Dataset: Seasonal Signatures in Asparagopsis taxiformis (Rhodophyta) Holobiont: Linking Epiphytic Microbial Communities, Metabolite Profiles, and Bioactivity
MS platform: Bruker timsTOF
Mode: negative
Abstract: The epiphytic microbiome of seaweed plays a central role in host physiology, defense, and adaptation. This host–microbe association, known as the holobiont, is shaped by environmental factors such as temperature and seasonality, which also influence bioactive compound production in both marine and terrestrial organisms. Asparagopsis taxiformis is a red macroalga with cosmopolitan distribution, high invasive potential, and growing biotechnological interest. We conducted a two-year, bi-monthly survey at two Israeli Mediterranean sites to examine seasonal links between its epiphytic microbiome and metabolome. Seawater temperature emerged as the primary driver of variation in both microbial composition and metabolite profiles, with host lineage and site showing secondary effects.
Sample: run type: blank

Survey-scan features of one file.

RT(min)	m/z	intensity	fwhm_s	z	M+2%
10.51	449.294	6.4e4	100	1	-
10.51	723.454	4.7e3	87	-	-
10.51	182.989	4.3e3	200	-	-
10.54	837.573	4.9e4	21	1	16
10.54	823.557	3.1e4	21	1	14
10.54	813.528	1.9e4	19	1	44
10.54	668.318	1.3e4	11	1	-
10.54	682.333	9.2e3	11	1	-
10.54	761.542	9.0e3	15	1	-
10.54	663.488	8.6e3	88	-	-
10.54	747.528	5.3e3	15	1	-
10.54	581.358	5.0e3	91	-	-
10.54	777.551	4.1e3	23	1	-
10.54	895.487	3.6e3	17	1	-
10.54	1003.656	3.4e3	19	1	-
10.57	329.288	1.1e5	122	1	7
10.57	607.458	3.9e3	19	1	-
10.57	737.496	3.8e3	13	1	-
10.57	750.305	1.9e3	11	-	-
10.57	989.641	1.9e3	11	-	-
10.61	621.477	4.2e3	32	1	-
10.61	726.260	2.0e3	8	-	-
10.61	433.264	1.6e3	41	-	-
10.64	344.281	4.2e3	15	-	-
10.64	736.288	4.2e3	13	-	-
10.64	734.310	3.8e3	13	-	-
10.64	282.281	3.7e3	21	-	-
10.67	112.986	2.7e4	103	-	-
10.67	326.271	1.8e4	11	1	-
10.67	403.325	3.6e3	86	-	-
10.67	979.645	2.2e3	19	-	-
10.67	131.945	1.7e3	30	-	-
10.67	710.264	1.6e3	9	-	-
10.70	409.311	4.2e3	9	-	-
10.70	340.323	2.1e3	21	-	-
10.73	746.346	7.2e3	24	1	-
10.73	732.330	5.0e3	24	1	-
10.73	732.294	4.0e3	8	-	-
10.73	840.477	2.6e3	43	1	-
10.73	531.373	2.1e3	67	-	-
10.73	731.437	1.8e3	49	-	-
10.76	654.302	5.3e4	17	-	-
10.76	162.983	1.7e4	8	-	-
10.76	534.303	5.5e3	9	-	-
10.76	864.521	4.1e3	35	1	-
10.76	761.574	3.7e3	39	-	-
10.76	418.343	3.0e3	44	-	-
10.76	656.309	2.9e3	17	-	-
10.76	720.555	2.8e3	32	-	-
10.76	719.852	2.2e3	13	-	-
10.76	425.185	2.1e3	71	-	-
10.76	582.359	1.9e3	84	-	-
10.76	749.542	1.8e3	44	-	-
10.76	469.287	1.7e3	34	-	-
10.79	509.362	1.5e5	65	1	42
10.79	579.358	2.6e4	92	1	-
10.79	409.012	1.5e4	19	-	-
10.79	578.269	7.3e3	15	1	-
10.79	638.288	5.3e3	17	1	-
10.79	821.646	5.1e3	49	1	60
10.79	721.499	4.6e3	30	1	93
10.79	569.329	4.1e3	67	1	57
10.79	419.151	3.9e3	137	-	-
10.79	718.578	3.8e3	20	-	-
10.79	510.263	3.4e3	72	-	-
10.79	804.500	3.2e3	38	1	-
10.79	850.506	3.0e3	45	1	-
10.79	719.488	2.9e3	19	1	-
10.79	719.680	2.8e3	13	-	-
10.79	718.706	2.6e3	11	-	-
10.79	585.360	2.5e3	94	-	-
10.79	719.644	2.5e3	15	2	-
10.79	718.871	2.5e3	13	-	-
10.79	718.803	2.4e3	9	-	-
10.79	718.996	2.3e3	11	-	-
10.79	755.529	2.2e3	37	-	-
10.79	719.810	2.2e3	15	-	-
10.79	707.580	2.2e3	57	-	-
10.79	199.170	2.1e3	94	-	-
10.79	618.281	2.0e3	9	-	-
10.79	669.604	1.9e3	50	-	-
10.79	562.440	1.9e3	39	-	-
10.79	680.619	1.8e3	40	-	-
10.79	705.205	1.8e3	17	-	-
10.79	704.845	1.8e3	13	-	-
10.79	345.283	1.7e3	59	-	-
10.79	121.029	1.7e3	46	-	-
10.79	645.514	1.6e3	76	-	-
10.79	406.288	1.6e3	35	-	-
10.79	680.450	1.6e3	25	-	-
10.79	704.732	1.6e3	8	-	-
10.83	718.315	1.6e6	15	1	5
10.83	704.299	7.1e5	15	1	5
10.83	701.594	6.0e5	47	1	20
10.83	312.291	3.4e5	15	1	2
10.83	677.550	2.2e5	55	1	49
10.83	694.270	1.4e5	15	1	35
10.83	641.573	1.3e5	48	1	18
10.83	423.027	6.9e4	17	1	-
10.83	533.352	6.3e4	49	1	20
10.83	618.484	5.5e4	86	-	-
10.83	239.078	4.1e4	82	1	-
10.83	593.374	3.2e4	51	1	21
10.83	785.669	3.1e4	70	1	29
10.83	1175.776	2.8e4	16	1	33
10.83	587.339	2.6e4	57	1	53
10.83	551.363	2.3e4	44	1	25
10.83	653.459	1.9e4	59	1	51
10.83	598.275	1.7e4	15	1	-
10.83	658.290	9.3e3	16	1	-
10.83	611.330	8.8e3	58	1	-
10.83	949.429	5.7e3	15	1	42
10.83	597.369	5.4e3	47	1	27
10.83	501.417	4.2e3	57	1	-
10.83	548.425	3.8e3	86	-	-
10.83	706.586	3.6e3	48	-	-
10.83	525.311	3.4e3	79	1	-
10.83	718.608	3.1e3	22	2	-
10.83	357.320	3.0e3	52	-	-
10.83	719.216	2.9e3	9	3	-
10.83	367.162	2.8e3	92	-	-
10.83	717.574	2.6e3	40	-	-
10.83	718.966	2.6e3	11	-	-
10.83	718.906	2.5e3	13	-	-
10.83	719.709	2.4e3	13	-	-
10.83	320.998	2.3e3	11	-	-
10.83	718.826	2.3e3	9	-	-
10.83	765.554	2.2e3	36	1	-
10.83	719.951	2.1e3	11	-	-
10.83	719.920	2.0e3	9	-	-
10.83	455.272	1.9e3	47	-	-
10.83	647.306	1.9e3	35	-	-
10.83	721.548	1.9e3	42	-	-
10.83	720.031	1.9e3	11	-	-
10.83	569.282	1.8e3	47	-	-
10.83	779.572	1.8e3	46	-	-
10.83	755.426	1.6e3	9	-	-
10.83	705.042	1.6e3	13	-	-
10.83	703.090	1.6e3	9	-	-
10.86	473.385	3.6e5	67	1	11
10.86	365.164	1.7e4	79	-	-
10.86	677.449	1.0e4	41	1	-
10.86	620.484	9.3e3	83	-	-
10.86	729.625	9.0e3	41	1	-
10.86	737.470	5.2e3	49	1	39
10.86	863.588	5.0e3	19	1	-
10.86	935.415	4.3e3	13	1	38
10.86	485.271	3.9e3	71	-	-
10.86	845.637	3.8e3	38	1	37
10.86	479.305	3.6e3	70	1	68
10.86	925.386	3.5e3	15	-	-
10.86	1173.761	3.3e3	16	1	-
10.86	537.396	3.2e3	63	1	-
10.86	849.574	3.1e3	19	1	-
10.86	1211.754	2.5e3	19	1	76
10.86	927.384	2.3e3	11	-	-
10.86	718.689	2.1e3	11	3	-
10.86	540.328	1.7e3	50	-	-
10.89	533.406	2.6e5	58	1	14
10.89	787.557	1.0e5	14	1	14
10.89	773.541	6.0e4	14	1	13
10.89	763.513	2.6e4	16	1	38
10.89	655.306	1.7e4	9	-	-
10.89	715.609	1.3e4	72	1	25
10.89	417.341	8.6e3	69	-	-
10.89	727.536	8.1e3	14	1	-
10.89	788.673	3.8e3	64	-	-
10.89	527.447	3.6e3	38	-	-
10.89	299.045	3.6e3	97	-	-
10.89	515.281	3.0e3	69	-	-
10.89	367.162	2.8e3	92	-	-
10.89	443.142	2.8e3	63	-	-
10.89	611.383	2.6e3	49	1	-
10.89	762.578	2.3e3	75	-	-
10.89	839.546	2.1e3	27	-	-
10.89	591.337	2.0e3	57	-	-
10.89	421.149	1.9e3	140	-	-
10.89	410.015	1.7e3	11	-	-
10.89	625.399	1.6e3	43	-	-
10.92	484.306	3.3e4	7	1	-
10.92	705.593	9.7e3	43	-	-
10.92	549.383	6.2e3	76	-	-
10.92	509.261	6.0e3	112	-	-
10.92	845.472	5.8e3	18	1	-
10.92	561.438	4.2e3	61	-	-
10.92	172.958	3.6e3	46	-	-
10.92	769.485	1.8e3	68	-	-
10.95	619.483	2.3e4	87	-	-
10.95	835.557	1.9e4	12	1	-
10.95	815.588	1.7e4	22	1	15
10.95	821.542	1.2e4	13	1	-
10.95	801.572	1.2e4	24	1	16
10.95	547.422	8.8e3	90	-	-
10.95	811.512	6.1e3	14	1	-
10.95	221.067	4.9e3	57	-	-
10.95	539.326	3.9e3	56	-	-
10.95	328.286	3.5e3	12	-	-
10.95	679.449	3.4e3	43	-	-
10.95	605.446	2.7e3	57	1	-
10.95	383.175	2.5e3	85	-	-
10.95	773.633	2.4e3	56	1	-
10.95	466.033	2.1e3	8	-	-
10.95	486.273	1.8e3	57	-	-
10.98	617.482	1.1e5	86	-	-
10.98	305.198	6.3e4	87	1	9
10.98	662.327	1.3e4	9	1	-
10.98	668.318	9.6e3	9	1	-
10.98	682.333	6.3e3	11	1	-
10.98	791.543	5.6e3	27	-	-
10.98	241.074	5.5e3	63	-	-
10.98	284.261	2.8e3	22	-	-
10.98	793.544	2.6e3	25	-	-
10.98	735.527	2.4e3	90	-	-
10.98	157.124	2.3e3	110	-	-
10.98	731.627	2.2e3	46	-	-
10.98	174.841	2.0e3	75	-	-
10.98	893.471	1.6e3	13	-	-
11.00	648.311	1.1e4	9	1	-
11.00	759.617	3.1e3	77	-	-
11.00	550.385	2.6e3	82	-	-
11.00	627.520	2.5e3	41	-	-
11.00	253.094	2.0e3	60	-	-
11.00	591.430	2.0e3	75	-	-
11.00	755.566	1.9e3	28	-	-
11.00	487.269	1.9e3	71	-	-
11.00	873.502	1.8e3	17	-	-
11.00	123.902	1.6e3	38	-	-
11.03	759.508	6.9e3	43	-	-
11.03	138.940	5.7e3	44	-	-
11.03	724.456	2.9e3	87	-	-
11.03	511.260	2.1e3	112	-	-
11.03	144.965	2.1e3	174	-	-
11.03	691.521	1.7e3	39	-	-
11.03	755.425	1.6e3	12	-	-
11.03	657.458	1.6e3	59	-	-
11.05	687.578	5.4e5	84	1	-
11.05	690.581	3.2e4	87	1	7
11.05	161.100	9.1e3	53	-	-
11.05	158.939	8.9e3	39	-	-
11.05	311.296	5.6e3	8	-	-
11.05	380.714	3.3e3	50	-	-
11.05	792.547	2.8e3	27	-	-
11.05	365.219	2.8e3	62	-	-
11.05	288.779	2.4e3	36	-	-
11.05	669.300	2.3e3	44	1	78
11.05	170.845	2.0e3	58	-	-
11.05	132.924	1.9e3	17	-	-
11.07	116.928	1.1e6	41	-	-
11.07	117.929	1.2e5	43	-	-
11.07	114.934	5.4e4	40	-	-
11.07	115.921	6.9e3	60	-	-
11.07	140.938	5.1e3	41	-	-
11.07	366.166	4.9e3	77	-	-
11.07	237.099	2.4e3	79	-	-
11.07	895.487	2.0e3	19	-	-
11.09	172.843	3.7e3	74	-	-
11.09	833.676	3.1e3	84	-	-
11.09	131.945	2.5e3	42	-	-
11.09	101.924	2.3e3	37	-	-
11.09	760.620	2.1e3	82	-	-
11.09	433.263	1.7e3	23	-	-
11.09	747.544	1.6e3	14	-	-
11.11	126.905	1.1e5	186	-	-
11.11	689.581	1.1e5	84	-	-
11.11	529.462	6.2e4	26	1	8
11.11	100.926	8.4e3	31	-	-
11.11	760.510	4.6e3	43	-	-
11.11	101.934	4.4e3	63	-	-
11.11	320.998	2.2e3	9	-	-
11.11	692.266	1.6e3	5	-	-
11.14	831.675	8.1e3	86	-	-
11.14	141.017	4.9e3	46	-	-
11.14	311.117	2.5e3	89	-	-
11.14	688.264	1.6e3	13	-	-
11.14	528.450	1.6e3	30	-	-
11.16	100.934	3.5e4	68	-	-
11.16	130.944	1.7e4	72	-	-
11.16	353.343	6.9e3	11	1	-
11.16	154.948	2.8e3	49	-	-
11.16	292.891	1.6e3	10	-	-
11.18	434.309	2.4e4	8	1	-
11.18	127.001	2.7e3	63	-	-
11.18	343.020	2.5e3	5	-	-
11.18	761.512	2.0e3	41	-	-
11.18	196.843	2.0e3	45	-	-
11.18	302.988	1.6e3	7	-	-
11.19	232.925	1.6e3	24	-	-
11.24	799.557	6.1e3	15	1	-
11.24	124.924	3.7e3	36	-	-
11.24	239.094	1.8e3	59	-	-
11.26	126.922	3.3e3	38	-	-
11.28	282.280	4.1e4	10	1	-
11.28	676.279	1.6e4	10	1	33
11.28	672.273	9.8e3	9	1	-
11.28	640.302	7.1e3	10	1	-
11.28	476.276	4.8e3	10	1	-
11.28	556.300	3.3e3	9	-	-
11.28	405.037	3.1e3	11	-	-
11.28	536.295	1.7e3	5	-	-
11.31	686.308	2.2e5	10	1	6
11.31	700.324	1.2e5	10	1	6
11.31	516.288	1.1e4	10	-	-
11.31	496.282	3.7e3	10	-	-
11.31	391.021	2.4e3	9	-	-
11.31	666.303	1.9e3	8	-	-
11.35	298.239	2.7e3	4	-	-
11.43	199.897	2.5e3	41	-	-
11.47	720.297	2.4e3	8	-	-
11.54	196.902	8.0e3	102	-	-
11.54	356.848	2.9e3	31	-	-
11.54	239.912	1.6e3	17	-	-
11.56	198.898	1.2e4	41	-	-
11.56	236.916	1.1e4	24	-	-
11.56	813.573	8.7e3	26	1	-
11.56	789.529	4.4e3	19	1	-
11.56	237.916	2.0e3	24	-	-
11.56	871.488	1.8e3	14	-	-
11.56	411.257	1.6e3	19	-	-
11.58	238.912	8.9e3	27	-	-
11.58	234.921	1.7e3	14	-	-
11.58	197.902	1.6e3	54	-	-
11.63	318.885	5.0e3	14	-	-
11.63	320.881	3.7e3	14	-	-
11.63	199.851	1.7e3	38	-	-
11.65	119.924	5.9e3	12	-	-
11.65	100.968	4.5e3	13	-	-
11.65	298.879	2.5e3	14	-	-
11.65	176.885	2.2e3	21	-	-
11.67	118.925	4.9e4	14	-	-
11.67	200.893	4.0e4	15	-	-
11.67	122.970	3.0e4	12	-	-
11.67	201.893	6.6e3	15	-	-
11.67	174.887	6.1e3	21	-	-
11.67	217.854	3.7e3	44	-	-
11.67	240.908	3.4e3	23	-	-
11.67	202.891	2.8e3	13	-	-
11.67	176.950	2.5e3	32	-	-
11.67	284.260	1.8e3	18	-	-
11.67	316.779	1.7e3	30	-	-
11.70	278.871	1.4e4	17	-	-
11.70	511.182	4.8e3	14	1	-
11.70	360.839	4.2e3	12	-	-
11.70	420.972	3.2e3	13	-	-
11.70	438.817	2.2e3	12	-	-
11.70	280.867	2.2e3	21	-	-
11.70	382.843	2.2e3	8	-	-
11.70	500.780	1.9e3	7	-	-
11.70	123.969	1.8e3	7	-	-
11.70	156.944	1.8e3	15	-	-
11.70	322.877	1.7e3	8	-	-
11.70	340.833	1.6e3	10	-	-
11.72	276.875	5.2e4	19	-	-
11.72	216.854	1.4e4	45	-	-
11.72	277.875	1.1e4	19	-	-
11.72	180.941	5.9e3	16	-	-
11.72	256.847	5.6e3	21	-	-
11.72	416.815	4.9e3	18	1	90
11.72	279.871	3.0e3	16	-	-
11.72	300.875	2.2e3	14	-	-
11.72	420.807	2.0e3	12	-	-
11.72	384.838	1.9e3	7	-	-
11.72	214.860	1.7e3	42	-	-
11.74	134.895	1.2e5	23	-	-
11.74	136.892	4.3e4	23	-	-
11.74	178.945	8.3e3	18	-	-
11.74	436.821	3.7e3	17	-	-
11.74	160.935	1.7e3	11	-	-
11.76	178.844	1.9e3	9	-	-
11.76	358.844	1.8e3	21	-	-
11.78	135.895	1.5e4	21	-	-
11.78	132.900	6.3e3	23	-	-
11.78	294.831	2.0e3	13	-	-
11.78	180.842	1.7e3	9	-	-
11.80	226.831	7.5e3	32	-	-
11.80	137.892	4.6e3	27	-	-
11.83	354.853	4.5e3	22	-	-
11.83	196.869	2.9e3	17	-	-
11.83	100.926	1.6e3	5	-	-
11.87	274.880	5.7e3	21	-	-
11.89	302.834	1.8e3	12	-	-
11.91	180.926	2.0e3	14	-	-
11.92	352.860	5.3e3	22	-	-
11.92	246.898	4.3e3	19	-	-
11.92	116.972	1.9e3	21	-	-
11.94	429.214	3.2e3	15	-	-
11.96	286.891	3.4e3	17	-	-
11.96	408.798	1.6e3	9	-	-
11.98	392.855	3.0e3	25	-	-
11.98	118.952	1.9e3	30	-	-
12.00	300.811	1.8e3	32	-	-
12.02	234.872	3.1e3	16	-	-
12.02	242.873	2.0e3	11	-	-
12.02	239.872	1.9e3	18	-	-
12.04	240.871	4.4e3	16	-	-
12.04	238.870	3.5e3	17	-	-
12.05	160.893	2.0e3	14	-	-
12.05	236.870	1.8e3	15	-	-
12.07	194.906	5.3e4	75	-	-
12.07	237.872	2.9e3	17	-	-
12.07	458.827	2.0e3	38	-	-
